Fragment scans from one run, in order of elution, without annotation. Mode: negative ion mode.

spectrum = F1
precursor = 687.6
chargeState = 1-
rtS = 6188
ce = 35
#m/z|rel. int.
627.4|2
641.8|100
643.4|3
651.4|3
669.4|4
END

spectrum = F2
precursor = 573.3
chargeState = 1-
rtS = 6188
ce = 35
#m/z|rel. int.
519.5|100
537.2|3
555.4|4
END

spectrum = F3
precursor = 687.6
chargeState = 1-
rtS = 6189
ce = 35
#m/z|rel. int.
641.8|55
642.8|100
671.3|4
673.4|3
END

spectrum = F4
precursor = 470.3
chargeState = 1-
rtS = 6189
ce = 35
#m/z|rel. int.
388.3|11
390.4|9
407.4|23
409.5|9
423.3|12
426.3|69
451.4|78
452.4|100
453.3|29
455.4|11
END

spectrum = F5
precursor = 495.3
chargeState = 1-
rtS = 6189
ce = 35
#m/z|rel. int.
423.6|12
431.1|27
433.5|19
450.5|11
451.4|15
459.5|11
477.0|38
477.6|100
478.6|18
479.8|10
END

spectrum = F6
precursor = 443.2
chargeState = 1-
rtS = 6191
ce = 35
#m/z|rel. int.
353.3|66
381.3|20
383.3|27
387.4|100
389.5|54
398.3|28
399.3|45
407.4|83
424.3|32
425.2|30
END

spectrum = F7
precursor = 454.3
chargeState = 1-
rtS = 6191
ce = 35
#m/z|rel. int.
407.4|100
408.5|75
435.2|8
436.4|3
END

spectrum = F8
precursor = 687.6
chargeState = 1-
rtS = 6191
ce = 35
#m/z|rel. int.
626.2|2
641.7|100
643.7|3
651.5|3
669.5|4
END

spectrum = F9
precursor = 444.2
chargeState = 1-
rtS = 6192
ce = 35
#m/z|rel. int.
353.3|32
387.3|100
389.1|34
399.4|24
400.3|37
407.5|41
408.5|22
425.4|40
426.3|32
440.5|12
END

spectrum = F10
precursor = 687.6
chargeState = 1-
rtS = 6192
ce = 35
#m/z|rel. int.
301.1|2
641.6|23
642.7|100
644.4|3
645.7|2
652.5|2
669.9|3
672.9|3
END

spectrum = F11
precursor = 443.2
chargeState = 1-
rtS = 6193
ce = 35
#m/z|rel. int.
155.2|29
321.1|23
329.3|22
353.3|60
380.7|23
387.4|100
398.7|33
407.5|97
424.5|97
425.4|77
END

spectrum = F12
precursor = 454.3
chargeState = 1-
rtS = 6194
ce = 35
#m/z|rel. int.
407.4|100
408.4|83
435.2|9
436.1|5
END

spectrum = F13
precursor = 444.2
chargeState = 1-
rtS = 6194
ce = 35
#m/z|rel. int.
354.6|21
386.4|27
387.4|100
388.4|44
398.2|28
399.3|32
407.5|75
408.4|21
425.3|92
426.5|26
END

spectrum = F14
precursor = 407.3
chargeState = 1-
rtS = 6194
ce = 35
#m/z|rel. int.
389.3|100
390.4|71
END

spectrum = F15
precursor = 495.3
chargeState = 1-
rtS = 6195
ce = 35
#m/z|rel. int.
407.4|6
431.3|22
433.6|37
451.5|21
459.3|10
476.5|17
477.5|100
478.4|10
479.4|14
480.4|5
END

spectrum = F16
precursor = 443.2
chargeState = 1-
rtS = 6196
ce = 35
#m/z|rel. int.
339.4|21
353.3|35
355.5|20
383.3|29
387.4|91
389.2|56
399.3|44
407.4|100
424.4|43
425.3|59
END

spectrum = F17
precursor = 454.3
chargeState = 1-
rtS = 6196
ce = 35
#m/z|rel. int.
407.4|100
408.4|83
435.1|6
436.1|6
END

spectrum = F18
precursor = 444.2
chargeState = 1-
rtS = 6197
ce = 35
#m/z|rel. int.
178.9|17
241.2|18
384.4|11
387.6|100
388.9|20
399.4|37
407.5|59
425.2|40
426.3|14
429.6|16
END

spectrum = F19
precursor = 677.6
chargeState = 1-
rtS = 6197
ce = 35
#m/z|rel. int.
267.1|13
269.3|12
507.4|16
613.4|12
615.8|36
633.5|29
639.6|10
641.2|32
658.9|28
659.7|100
END

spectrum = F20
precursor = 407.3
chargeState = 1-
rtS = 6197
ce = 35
#m/z|rel. int.
389.3|100
390.4|65
END

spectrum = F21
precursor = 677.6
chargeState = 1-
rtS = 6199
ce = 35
#m/z|rel. int.
593.0|14
613.3|18
615.9|28
616.9|20
619.6|19
632.6|21
633.4|48
639.2|10
641.5|25
659.7|100
END

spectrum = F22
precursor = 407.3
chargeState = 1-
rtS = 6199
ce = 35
#m/z|rel. int.
389.3|100
390.4|69
END

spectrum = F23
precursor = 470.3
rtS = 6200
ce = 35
#m/z|rel. int.
169.1|19
253.3|9
408.5|9
409.6|15
426.2|84
433.8|9
451.4|91
452.3|100
453.3|43
455.4|26
END

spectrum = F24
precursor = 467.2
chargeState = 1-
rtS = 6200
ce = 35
#m/z|rel. int.
405.4|2
449.3|100
450.4|26
451.4|5
END

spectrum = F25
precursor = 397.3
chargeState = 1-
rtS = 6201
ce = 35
#m/z|rel. int.
325.4|100
335.4|66
339.4|17
343.3|85
351.4|16
353.2|34
361.2|16
367.5|9
378.8|12
379.5|45
END

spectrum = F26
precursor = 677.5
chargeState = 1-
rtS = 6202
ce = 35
#m/z|rel. int.
463.4|10
529.4|14
533.6|12
593.2|12
613.4|13
615.7|20
617.6|17
632.7|15
633.7|12
659.6|100
END

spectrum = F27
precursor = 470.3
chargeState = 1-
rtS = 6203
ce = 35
#m/z|rel. int.
389.4|6
407.5|6
409.4|9
426.1|42
439.5|6
449.5|7
451.4|100
452.4|67
453.3|7
455.4|29
END

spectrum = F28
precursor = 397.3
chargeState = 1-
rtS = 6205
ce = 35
#m/z|rel. int.
325.3|100
329.4|16
335.4|47
339.4|7
343.3|70
351.1|13
353.1|20
361.4|12
379.0|43
379.6|30
END

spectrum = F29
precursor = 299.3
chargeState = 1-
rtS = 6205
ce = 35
#m/z|rel. int.
225.2|4
226.6|3
237.1|4
253.4|100
254.3|9
255.3|17
263.2|3
280.4|5
281.2|31
283.0|9
END

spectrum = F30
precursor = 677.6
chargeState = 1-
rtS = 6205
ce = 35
#m/z|rel. int.
337.2|22
534.7|37
544.8|19
592.1|24
615.8|23
631.9|29
633.9|19
634.6|24
659.6|100
660.7|86
END

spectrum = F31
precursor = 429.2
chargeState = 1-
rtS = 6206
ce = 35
#m/z|rel. int.
143.9|18
179.1|25
339.3|44
341.3|50
357.3|28
369.5|18
372.1|13
385.5|22
410.5|25
411.4|100
END

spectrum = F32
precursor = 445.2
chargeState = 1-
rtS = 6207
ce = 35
#m/z|rel. int.
181.2|33
388.4|57
389.3|34
391.2|31
401.5|57
407.4|39
408.4|39
409.4|72
426.5|95
427.4|100
END

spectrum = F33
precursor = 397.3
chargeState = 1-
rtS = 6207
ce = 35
#m/z|rel. int.
266.9|12
312.1|11
323.3|10
325.4|100
335.4|38
343.4|77
351.3|30
353.2|27
378.7|13
379.4|67
END

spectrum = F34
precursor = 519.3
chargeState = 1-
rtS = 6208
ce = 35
#m/z|rel. int.
265.2|14
266.2|2
463.5|6
465.4|19
475.4|28
476.4|11
501.4|100
502.5|33
503.4|36
504.4|11
END

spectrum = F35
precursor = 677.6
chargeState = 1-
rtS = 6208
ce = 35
#m/z|rel. int.
597.6|33
615.7|59
616.7|54
617.6|32
632.1|56
632.9|29
633.9|46
647.3|37
660.0|100
660.9|37
END

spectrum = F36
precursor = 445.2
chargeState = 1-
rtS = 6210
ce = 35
#m/z|rel. int.
381.0|96
385.4|37
387.2|50
389.4|96
399.2|40
401.4|100
407.2|43
408.4|41
409.5|79
427.3|93
END

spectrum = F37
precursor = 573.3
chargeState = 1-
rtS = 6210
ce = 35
#m/z|rel. int.
519.5|100
555.6|3
END

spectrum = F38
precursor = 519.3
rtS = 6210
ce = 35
#m/z|rel. int.
265.1|11
266.1|4
463.4|7
465.3|24
475.4|32
476.4|11
501.4|100
502.5|32
503.4|41
504.5|22
END

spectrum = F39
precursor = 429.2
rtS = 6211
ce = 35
#m/z|rel. int.
243.0|15
339.3|60
341.5|60
361.5|18
369.3|14
371.2|47
372.3|17
384.4|21
385.4|30
411.2|100
END

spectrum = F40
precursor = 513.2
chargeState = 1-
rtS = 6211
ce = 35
#m/z|rel. int.
467.4|100
494.6|4
495.5|7
END

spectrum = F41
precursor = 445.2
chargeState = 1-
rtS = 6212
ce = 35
#m/z|rel. int.
277.1|68
381.1|84
388.3|69
390.6|36
400.4|60
401.4|63
407.3|85
408.4|58
409.4|73
427.3|100
END

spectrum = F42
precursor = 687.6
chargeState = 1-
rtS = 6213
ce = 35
#m/z|rel. int.
641.7|100
642.5|2
END

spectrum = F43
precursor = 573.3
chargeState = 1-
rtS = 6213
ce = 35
#m/z|rel. int.
519.5|100
555.5|3
END

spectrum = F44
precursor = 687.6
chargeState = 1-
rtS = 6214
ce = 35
#m/z|rel. int.
587.9|3
607.7|2
641.7|43
642.7|100
669.6|3
670.6|5
672.1|4
END

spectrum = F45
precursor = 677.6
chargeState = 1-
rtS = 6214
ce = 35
#m/z|rel. int.
366.2|17
588.1|28
589.8|18
597.6|18
616.9|29
618.9|19
633.8|37
659.8|100
660.7|49
661.7|31
END

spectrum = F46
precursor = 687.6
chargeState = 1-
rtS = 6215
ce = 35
#m/z|rel. int.
486.2|9
519.5|3
627.0|8
641.8|100
654.2|4
END

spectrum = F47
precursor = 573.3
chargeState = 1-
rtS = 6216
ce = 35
#m/z|rel. int.
519.5|100
555.7|3
END

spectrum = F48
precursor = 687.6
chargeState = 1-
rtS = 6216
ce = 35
#m/z|rel. int.
626.5|3
641.8|33
642.8|100
644.0|3
644.9|3
670.5|7
671.8|4
END

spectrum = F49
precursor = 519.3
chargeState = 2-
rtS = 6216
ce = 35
#m/z|rel. int.
265.1|19
266.2|4
463.3|8
465.4|23
475.3|28
476.5|15
501.4|100
502.5|38
503.5|41
504.5|18
END

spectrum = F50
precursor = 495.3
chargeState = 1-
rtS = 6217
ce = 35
#m/z|rel. int.
431.2|26
433.6|18
437.4|16
449.6|9
450.8|13
451.8|15
476.5|20
477.5|100
478.3|10
479.2|22
END

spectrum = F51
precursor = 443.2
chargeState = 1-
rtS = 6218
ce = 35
#m/z|rel. int.
337.4|22
353.4|27
357.3|21
369.3|29
387.5|48
398.5|29
399.4|43
407.4|100
424.5|16
425.2|35
END

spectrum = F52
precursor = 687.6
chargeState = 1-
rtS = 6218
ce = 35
#m/z|rel. int.
641.8|100
669.7|3
END

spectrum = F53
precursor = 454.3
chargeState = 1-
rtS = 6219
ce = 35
#m/z|rel. int.
407.3|100
408.3|93
435.1|9
436.2|6
END

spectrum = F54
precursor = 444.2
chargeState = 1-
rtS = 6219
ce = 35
#m/z|rel. int.
277.2|34
367.5|30
387.5|100
388.5|43
389.4|48
390.6|35
399.4|85
407.4|52
408.3|50
425.4|96
END

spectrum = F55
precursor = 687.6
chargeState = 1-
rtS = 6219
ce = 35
#m/z|rel. int.
508.6|2
632.4|2
641.6|34
642.8|100
644.6|3
652.1|3
670.7|5
END

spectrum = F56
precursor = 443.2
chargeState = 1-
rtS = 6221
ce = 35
#m/z|rel. int.
335.4|30
337.2|32
353.5|33
355.4|35
387.3|100
398.4|30
399.5|43
407.3|71
424.3|47
425.4|66
END

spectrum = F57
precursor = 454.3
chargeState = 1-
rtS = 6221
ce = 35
#m/z|rel. int.
391.6|2
407.3|79
408.4|100
435.0|5
436.1|7
END

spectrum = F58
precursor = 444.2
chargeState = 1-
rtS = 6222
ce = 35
#m/z|rel. int.
313.2|25
353.3|49
387.3|100
388.5|61
397.2|59
399.5|41
400.3|61
408.4|55
415.9|34
425.3|42
END

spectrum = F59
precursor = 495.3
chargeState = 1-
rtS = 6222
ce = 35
#m/z|rel. int.
431.0|24
433.4|17
449.6|8
450.8|11
451.7|8
459.2|11
477.3|100
478.5|9
479.3|21
495.4|8
END

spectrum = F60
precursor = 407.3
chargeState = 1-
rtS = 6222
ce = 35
#m/z|rel. int.
389.4|94
390.4|100
END

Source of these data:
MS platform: LTQ-FT (Thermo Fisher Scientific)
Sample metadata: a blank or control run
Project: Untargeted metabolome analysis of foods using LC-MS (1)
